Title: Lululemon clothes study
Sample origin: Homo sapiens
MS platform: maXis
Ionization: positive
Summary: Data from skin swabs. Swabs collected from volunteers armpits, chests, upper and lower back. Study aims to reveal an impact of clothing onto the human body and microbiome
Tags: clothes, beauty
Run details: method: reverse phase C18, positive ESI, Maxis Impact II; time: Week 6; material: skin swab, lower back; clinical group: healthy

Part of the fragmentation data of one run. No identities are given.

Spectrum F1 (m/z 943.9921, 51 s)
472.751: 10, 529.832: 14, 545.007: 12, 556.894: 16, 570.682: 10
714.311: 11, 737.354: 3, 769.539: 6, 772.630: 9, 831.168: 3
850.955: 14, 860.731: 8, 943.995: 100

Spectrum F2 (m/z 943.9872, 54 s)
400.936: 11, 500.298: 3, 569.925: 12, 616.875: 13, 680.937: 16
850.157: 21, 866.986: 9, 925.331: 9, 943.994: 100

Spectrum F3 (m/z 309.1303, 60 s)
86.097: 6, 133.104: 6, 167.067: 9, 174.155: 8, 175.073: 11
213.042: 6, 220.114: 8, 286.907: 12, 292.224: 7, 294.188: 8
307.158: 5, 309.131: 100

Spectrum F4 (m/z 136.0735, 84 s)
126.043: 15, 136.073: 100

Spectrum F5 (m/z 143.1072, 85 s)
102.972: 14, 125.064: 14, 125.097: 35, 143.109: 100

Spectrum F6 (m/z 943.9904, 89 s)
223.092: 16, 449.500: 5, 631.992: 13, 700.326: 20, 799.290: 14
812.820: 15, 818.628: 13, 865.402: 11, 904.949: 9, 922.000: 11
940.969: 14, 943.998: 100

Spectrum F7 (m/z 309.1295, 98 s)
175.125: 20, 206.892: 24, 265.137: 19, 269.052: 17, 292.097: 19
309.129: 100

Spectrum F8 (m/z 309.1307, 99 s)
263.127: 13, 272.891: 25, 305.759: 10, 309.132: 100

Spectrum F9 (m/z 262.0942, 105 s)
113.070: 29, 132.095: 39, 163.026: 50, 173.154: 24, 197.951: 44
203.055: 38, 205.931: 45, 206.017: 100, 220.063: 35, 221.931: 53
233.071: 36, 235.082: 24, 242.908: 42, 243.135: 30

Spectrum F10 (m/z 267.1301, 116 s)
85.034: 30, 173.096: 22, 207.061: 20, 207.096: 22, 212.063: 19
214.923: 10, 228.046: 17, 231.166: 23, 249.033: 13, 251.120: 14
267.127: 100

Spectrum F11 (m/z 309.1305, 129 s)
120.081: 11, 143.114: 7, 167.043: 11, 175.130: 8, 215.116: 9
216.943: 9, 225.930: 6, 231.942: 13, 239.056: 8, 250.998: 9
255.068: 7, 258.047: 8, 264.919: 10, 268.898: 9, 269.045: 9
291.053: 7, 307.146: 8, 309.131: 100

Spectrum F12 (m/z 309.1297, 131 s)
175.144: 17, 210.015: 19, 215.055: 15, 246.935: 13, 261.018: 22
296.165: 16, 298.948: 11, 305.745: 4, 307.150: 13, 309.129: 100

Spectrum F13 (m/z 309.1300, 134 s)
143.117: 14, 199.208: 4, 229.902: 9, 241.019: 14, 241.139: 21
278.898: 9, 284.984: 19, 289.903: 16, 291.088: 14, 291.135: 23
300.893: 14, 301.000: 10, 307.154: 16, 307.255: 7, 309.132: 100

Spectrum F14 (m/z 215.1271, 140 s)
151.082: 30, 170.063: 17, 198.967: 34, 210.076: 26, 215.124: 100

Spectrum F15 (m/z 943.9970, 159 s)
361.181: 17, 368.652: 28, 424.201: 41, 551.829: 18, 593.139: 18
687.214: 16, 694.028: 17, 718.478: 19, 723.499: 21, 747.652: 22
766.650: 26, 848.811: 23, 850.895: 19, 852.499: 27, 898.217: 25
939.457: 18, 942.371: 27, 943.995: 100

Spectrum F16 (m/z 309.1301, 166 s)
155.031: 20, 173.083: 15, 189.070: 18, 197.142: 17, 211.174: 23
223.060: 17, 233.086: 23, 249.187: 25, 255.033: 18, 261.917: 22
267.157: 15, 275.116: 19, 286.128: 18, 289.015: 18, 299.065: 26
302.200: 21, 307.169: 23, 309.131: 100

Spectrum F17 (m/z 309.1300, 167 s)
123.083: 18, 129.052: 17, 177.057: 10, 181.019: 19, 181.051: 27
202.921: 17, 239.081: 12, 248.941: 13, 271.918: 10, 291.029: 12
293.177: 23, 300.154: 15, 304.666: 7, 307.146: 11, 309.132: 100

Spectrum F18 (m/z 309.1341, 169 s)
121.041: 16, 194.042: 9, 202.031: 8, 209.081: 7, 241.100: 24
247.984: 13, 250.118: 8, 258.162: 11, 275.063: 13, 276.064: 12
293.116: 5, 297.029: 5, 306.110: 7, 309.130: 100

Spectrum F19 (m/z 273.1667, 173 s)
202.097: 15, 209.047: 14, 229.076: 18, 234.152: 15, 235.953: 9
243.035: 14, 254.922: 11, 255.056: 20, 273.166: 100

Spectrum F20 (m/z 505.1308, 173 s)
97.032: 16, 133.104: 12, 181.060: 12, 183.137: 10, 197.011: 11
200.140: 15, 209.147: 11, 245.067: 10, 269.131: 16, 299.899: 10
315.046: 14, 321.162: 10, 355.132: 10, 412.883: 11, 428.127: 13
444.176: 14, 503.256: 12, 505.133: 100

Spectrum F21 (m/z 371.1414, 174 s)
135.011: 8, 209.084: 7, 222.074: 7, 223.096: 7, 235.996: 14
255.113: 7, 276.128: 8, 281.896: 13, 311.111: 100, 312.066: 9
312.116: 22, 313.073: 8, 313.108: 7, 342.111: 9, 344.358: 9
351.934: 9, 368.958: 8, 369.218: 10

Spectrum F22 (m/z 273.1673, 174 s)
137.099: 7, 151.040: 22, 189.040: 6, 202.253: 10, 225.126: 6
236.161: 15, 271.166: 11, 273.167: 100

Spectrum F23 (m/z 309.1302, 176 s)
133.067: 19, 163.151: 15, 165.093: 14, 174.896: 14, 181.086: 11
221.869: 16, 239.968: 18, 247.129: 27, 248.182: 14, 254.010: 14
258.099: 14, 265.072: 11, 265.107: 15, 283.077: 10, 284.083: 14
307.122: 17, 307.159: 30, 309.134: 100

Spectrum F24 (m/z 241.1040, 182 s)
159.052: 7, 159.965: 9, 161.095: 15, 166.021: 22, 179.069: 13
207.105: 15, 223.168: 10, 241.107: 100

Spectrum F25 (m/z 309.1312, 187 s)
99.042: 15, 185.134: 12, 193.086: 11, 208.146: 11, 227.142: 15
228.070: 17, 238.875: 10, 245.101: 15, 259.088: 10, 263.078: 9
263.108: 11, 265.040: 11, 274.080: 9, 281.097: 10, 291.082: 11
307.153: 47, 307.251: 16, 309.129: 100

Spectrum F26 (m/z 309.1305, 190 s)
135.082: 13, 174.904: 19, 198.919: 20, 211.052: 24, 211.145: 24
225.102: 21, 235.079: 24, 279.077: 8, 286.202: 12, 292.118: 15
294.170: 13, 295.086: 11, 301.024: 31, 307.108: 22, 307.155: 12
309.131: 100

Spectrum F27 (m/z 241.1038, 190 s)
91.982: 21, 131.083: 14, 173.047: 17, 181.167: 25, 189.040: 10
190.915: 12, 207.153: 17, 217.985: 19, 223.134: 14, 241.106: 100

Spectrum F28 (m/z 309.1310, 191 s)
156.012: 10, 167.082: 11, 196.058: 19, 219.021: 15, 239.937: 13
245.026: 8, 263.178: 7, 268.095: 10, 273.888: 9, 275.086: 11
281.899: 12, 289.137: 6, 290.143: 13, 291.099: 9, 291.128: 12
305.188: 7, 307.147: 21, 309.130: 100

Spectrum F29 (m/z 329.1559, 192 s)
159.079: 15, 207.030: 7, 212.078: 6, 214.996: 14, 228.052: 15
232.867: 15, 247.138: 12, 259.197: 12, 285.131: 3, 292.192: 13
312.115: 9, 312.893: 10, 318.871: 12, 321.662: 17, 327.168: 16
329.157: 100

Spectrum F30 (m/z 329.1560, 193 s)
149.062: 21, 161.140: 20, 201.127: 27, 241.913: 21, 246.978: 16
251.016: 22, 256.881: 22, 283.144: 23, 284.117: 28, 288.903: 18
305.884: 25, 308.946: 15, 311.082: 15, 311.148: 20, 311.187: 18
327.175: 15, 327.207: 11, 329.153: 100

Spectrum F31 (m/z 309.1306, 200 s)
196.109: 27, 219.095: 17, 225.915: 9, 240.944: 28, 261.025: 9
264.210: 11, 286.077: 19, 290.894: 17, 291.046: 12, 306.187: 9
309.133: 100

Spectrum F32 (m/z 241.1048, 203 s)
123.118: 15, 147.082: 27, 161.103: 12, 183.110: 19, 194.190: 11
213.057: 34, 223.138: 28, 223.173: 19, 233.020: 20, 241.107: 100

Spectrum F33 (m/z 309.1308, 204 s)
93.068: 13, 107.085: 15, 117.097: 15, 135.048: 13, 143.117: 12
161.097: 12, 222.029: 19, 241.016: 14, 241.112: 11, 250.141: 13
269.945: 15, 281.909: 16, 283.118: 11, 291.078: 13, 291.210: 13
297.109: 15, 299.906: 12, 309.130: 100

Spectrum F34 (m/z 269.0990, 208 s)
205.063: 13, 223.075: 6, 234.935: 8, 247.031: 8, 251.183: 10
259.101: 8, 267.164: 8, 269.100: 100

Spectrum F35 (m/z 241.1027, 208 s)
112.035: 22, 159.064: 13, 193.003: 7, 208.060: 17, 212.916: 26
223.092: 16, 223.131: 12, 241.104: 100

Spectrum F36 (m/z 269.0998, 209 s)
95.051: 9, 115.949: 12, 195.061: 12, 202.040: 9, 203.910: 10
210.044: 10, 214.926: 14, 216.890: 9, 225.075: 6, 229.075: 3
242.086: 5, 251.190: 8, 266.058: 11, 269.101: 100

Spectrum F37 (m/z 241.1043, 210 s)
113.097: 19, 116.000: 22, 136.945: 14, 149.093: 14, 152.999: 21
161.072: 25, 171.103: 14, 173.002: 15, 179.002: 11, 200.946: 13
204.095: 18, 216.960: 9, 223.048: 15, 226.155: 12, 241.103: 100

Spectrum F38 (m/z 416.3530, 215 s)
98.065: 5, 131.051: 5, 156.114: 6, 185.139: 4, 194.089: 8
225.081: 4, 228.994: 6, 254.858: 6, 263.004: 6, 306.909: 5
313.912: 7, 331.968: 7, 337.880: 4, 345.196: 4, 383.957: 5
399.231: 5, 399.346: 4, 416.351: 100

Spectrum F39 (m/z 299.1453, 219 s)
147.046: 20, 155.001: 18, 183.067: 20, 193.161: 25, 205.118: 9
209.871: 12, 225.960: 22, 235.085: 19, 237.154: 21, 257.996: 17
274.027: 16, 280.193: 14, 282.100: 19, 297.170: 17, 299.146: 100

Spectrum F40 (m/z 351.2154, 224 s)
171.143: 19, 219.019: 19, 267.089: 27, 276.900: 20, 290.185: 14
304.931: 34, 305.095: 14, 308.240: 25, 319.893: 16, 320.906: 16
326.384: 12, 330.962: 24, 335.882: 20, 340.897: 25, 343.664: 26
344.868: 19, 349.194: 14, 351.212: 100

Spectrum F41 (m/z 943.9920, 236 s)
167.074: 21, 207.068: 18, 259.018: 22, 263.143: 17, 301.003: 25
385.140: 21, 447.173: 19, 589.202: 22, 660.145: 25, 733.772: 30
821.235: 21, 834.431: 30, 842.354: 21, 850.203: 23, 856.073: 19
885.549: 21, 941.380: 22, 943.992: 100

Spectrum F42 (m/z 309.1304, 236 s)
196.916: 21, 207.033: 14, 218.898: 22, 220.888: 21, 223.012: 18
243.057: 23, 255.087: 28, 273.134: 24, 273.174: 15, 274.934: 12
279.147: 23, 285.051: 17, 289.205: 19, 290.904: 28, 306.940: 18
309.132: 100

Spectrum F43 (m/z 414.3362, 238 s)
95.090: 11, 99.044: 7, 99.079: 10, 143.107: 8, 191.069: 8
209.122: 7, 243.048: 11, 253.199: 7, 275.053: 7, 305.864: 10
307.891: 10, 313.144: 15, 328.268: 8, 328.896: 9, 395.219: 10
398.300: 10, 405.877: 8, 414.336: 100

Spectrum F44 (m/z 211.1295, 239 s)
149.040: 11, 149.062: 8, 169.122: 9, 175.157: 10, 176.988: 3
193.156: 9, 196.017: 18, 200.947: 15, 211.131: 100

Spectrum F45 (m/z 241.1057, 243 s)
123.083: 25, 167.107: 31, 207.145: 21, 213.932: 27, 223.152: 12
227.992: 27, 238.921: 21, 241.103: 100

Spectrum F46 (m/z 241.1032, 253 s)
151.106: 15, 165.100: 31, 206.981: 12, 209.035: 18, 230.933: 19
231.039: 22, 238.884: 25, 241.105: 100

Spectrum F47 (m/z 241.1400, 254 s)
129.050: 100, 143.119: 46, 150.058: 97, 181.089: 51, 181.159: 92
187.224: 16, 222.104: 84, 223.132: 78, 232.215: 22

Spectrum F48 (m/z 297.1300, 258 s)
107.083: 20, 120.088: 4, 125.097: 12, 137.057: 21, 169.080: 17
181.084: 19, 203.032: 19, 237.154: 26, 239.118: 18, 245.089: 14
263.172: 16, 265.079: 15, 268.938: 16, 270.921: 17, 273.112: 14
291.112: 28, 295.148: 15, 297.133: 100

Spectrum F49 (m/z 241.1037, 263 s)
163.014: 15, 167.146: 20, 230.150: 15, 241.104: 100

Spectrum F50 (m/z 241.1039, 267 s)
151.116: 23, 193.125: 26, 211.959: 12, 213.050: 21, 230.138: 18
231.960: 14, 241.105: 100

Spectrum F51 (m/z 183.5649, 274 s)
113.968: 24, 124.992: 26, 131.974: 51, 132.031: 26, 143.002: 38
153.076: 32, 155.021: 20, 159.965: 35, 161.008: 21, 165.080: 26
172.024: 36, 172.054: 57, 172.152: 30, 179.022: 100, 180.027: 22
181.003: 22, 181.041: 52, 181.061: 85

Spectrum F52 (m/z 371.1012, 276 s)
113.061: 26, 115.960: 8, 124.990: 7, 145.020: 9, 149.130: 8
167.069: 7, 213.048: 15, 217.043: 8, 230.141: 10, 247.095: 8
249.072: 9, 274.041: 8, 275.085: 13, 276.052: 8, 315.149: 8
361.129: 8, 369.146: 11, 371.100: 100

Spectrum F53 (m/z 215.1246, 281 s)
105.054: 100, 153.945: 62, 157.931: 58, 170.141: 12, 183.072: 44
183.094: 54, 193.087: 33, 198.953: 56

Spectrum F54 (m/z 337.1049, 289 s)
191.113: 13, 218.129: 19, 257.076: 16, 274.060: 30, 291.138: 17
291.247: 21, 293.894: 15, 299.257: 12, 307.957: 25, 335.173: 16
335.224: 15, 335.286: 11, 337.106: 100

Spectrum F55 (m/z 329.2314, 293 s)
111.044: 69, 149.059: 49, 211.122: 82, 214.929: 51, 253.005: 97
255.055: 41, 277.144: 69, 287.257: 69, 306.881: 77, 307.122: 82
308.848: 59, 310.850: 100, 327.200: 59

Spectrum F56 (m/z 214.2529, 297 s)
113.055: 10, 134.087: 7, 149.943: 8, 152.957: 10, 184.076: 4
191.135: 9, 214.254: 100

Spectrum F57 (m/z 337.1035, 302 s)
148.913: 20, 181.132: 18, 213.132: 19, 223.027: 29, 225.168: 23
233.068: 19, 245.138: 13, 276.293: 4, 297.160: 16, 301.221: 14
307.146: 12, 337.107: 100

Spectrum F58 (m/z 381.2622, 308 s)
101.097: 67, 109.101: 58, 137.097: 61, 229.060: 67, 233.089: 83
234.069: 81, 234.905: 75, 243.846: 75, 296.158: 75, 301.100: 61
315.799: 58, 339.170: 81, 340.392: 100, 366.285: 69, 370.202: 81
375.003: 81, 379.145: 72, 379.246: 72

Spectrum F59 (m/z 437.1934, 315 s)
137.019: 9, 177.120: 14, 184.979: 11, 195.100: 16, 239.062: 15
239.145: 12, 257.069: 11, 283.087: 16, 292.870: 19, 301.286: 13
303.211: 12, 355.221: 13, 406.855: 9, 414.186: 12, 427.965: 17
430.780: 10, 435.293: 17, 437.191: 100

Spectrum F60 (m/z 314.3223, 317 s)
88.039: 21, 102.095: 22, 105.038: 19, 110.100: 21, 149.040: 22
149.064: 18, 150.998: 21, 173.120: 18, 219.033: 16, 252.875: 16
268.260: 100, 269.270: 35, 270.272: 16, 277.204: 23, 277.891: 18
279.237: 16, 306.902: 16, 314.325: 16

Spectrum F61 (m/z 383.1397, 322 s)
97.062: 30, 121.061: 24, 131.087: 30, 233.945: 31, 237.124: 25
239.130: 20, 257.143: 39, 275.153: 100, 300.161: 26, 311.844: 33
336.929: 21, 347.115: 24, 361.290: 38, 365.138: 35, 366.132: 44
367.143: 21, 367.189: 32, 383.141: 62

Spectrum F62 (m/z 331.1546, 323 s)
105.035: 22, 148.809: 8, 148.986: 18, 149.061: 100, 149.091: 13
150.065: 14, 188.149: 9, 236.817: 9, 268.265: 12, 269.264: 22
272.201: 9, 294.909: 8, 309.711: 12, 313.285: 15, 315.132: 15
316.129: 8, 329.316: 22, 331.154: 12

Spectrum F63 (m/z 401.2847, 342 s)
95.051: 23, 99.987: 15, 202.916: 15, 265.156: 12, 273.078: 19
281.241: 11, 287.028: 17, 301.159: 12, 306.097: 18, 326.041: 15
340.878: 14, 349.145: 18, 365.124: 19, 385.180: 23, 390.789: 14
399.319: 15, 399.717: 13, 401.286: 100

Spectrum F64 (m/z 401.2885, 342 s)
80.947: 5, 105.042: 9, 163.044: 10, 202.054: 8, 207.139: 5
255.109: 9, 269.065: 6, 285.131: 9, 305.139: 5, 345.141: 7
365.264: 9, 379.145: 6, 383.165: 5, 393.032: 6, 397.363: 4
399.302: 7, 401.287: 100

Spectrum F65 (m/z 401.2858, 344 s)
143.107: 8, 191.112: 14, 197.158: 9, 246.146: 8, 256.007: 15
298.902: 11, 321.119: 9, 329.184: 8, 333.825: 9, 337.733: 11
341.234: 7, 343.120: 13, 345.141: 6, 360.915: 9, 364.305: 7
392.013: 8, 399.196: 10, 401.284: 100

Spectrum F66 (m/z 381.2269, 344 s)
160.998: 87, 211.081: 81, 225.218: 38, 233.138: 100, 269.100: 84
275.188: 57, 294.238: 59, 320.293: 59, 332.894: 76, 335.031: 68
343.127: 41, 352.879: 41, 354.171: 87, 359.132: 49, 363.234: 81
377.115: 62, 379.200: 81, 379.304: 65

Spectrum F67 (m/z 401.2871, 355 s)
223.120: 21, 237.083: 13, 249.187: 13, 282.310: 14, 296.295: 19
297.293: 17, 307.059: 18, 320.973: 16, 333.175: 14, 373.174: 20
375.085: 21, 376.896: 16, 380.174: 20, 384.160: 14, 399.265: 14
399.335: 15, 399.482: 14, 401.288: 100

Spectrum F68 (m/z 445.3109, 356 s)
199.093: 13, 239.013: 10, 240.981: 11, 258.995: 11, 259.095: 14
272.881: 10, 272.973: 11, 300.924: 13, 349.253: 19, 351.127: 12
367.105: 12, 381.989: 18, 387.143: 13, 391.888: 10, 424.193: 15
427.134: 11, 430.235: 13, 445.315: 100

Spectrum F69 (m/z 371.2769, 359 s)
189.005: 30, 196.947: 25, 201.009: 13, 217.066: 16, 230.930: 25
263.913: 17, 268.266: 14, 269.239: 22, 278.861: 25, 293.181: 13
293.215: 14, 304.865: 17, 329.174: 17, 329.199: 14, 344.391: 16
369.165: 15, 369.291: 25, 371.275: 100

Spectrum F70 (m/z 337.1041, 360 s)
135.127: 14, 173.094: 27, 179.042: 22, 189.109: 16, 250.027: 19
300.206: 20, 300.921: 21, 332.380: 9, 335.223: 28, 337.105: 100

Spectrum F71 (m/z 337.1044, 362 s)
239.072: 18, 242.927: 27, 257.111: 14, 285.145: 17, 309.914: 18
312.183: 36, 319.228: 24, 335.220: 12, 337.106: 100

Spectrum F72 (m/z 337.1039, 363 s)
133.092: 19, 155.932: 15, 158.976: 23, 245.863: 26, 256.023: 33
292.183: 23, 316.146: 27, 326.045: 35, 328.964: 23, 335.144: 24
335.215: 19, 335.312: 18, 337.108: 100

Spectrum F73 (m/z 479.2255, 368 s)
127.074: 16, 204.218: 15, 229.073: 10, 241.096: 23, 269.049: 9
316.962: 16, 370.981: 14, 404.930: 19, 407.196: 15, 407.230: 14
456.066: 15, 458.523: 25, 459.120: 16, 459.202: 14, 461.834: 10
471.004: 11, 471.803: 14, 479.224: 100

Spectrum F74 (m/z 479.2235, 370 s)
99.073: 17, 105.074: 24, 123.080: 23, 211.041: 20, 228.205: 17
285.168: 17, 300.848: 14, 317.930: 19, 365.150: 18, 413.008: 22
414.175: 17, 417.122: 13, 438.184: 12, 439.145: 9, 452.292: 24
476.799: 9, 477.290: 14, 479.226: 100
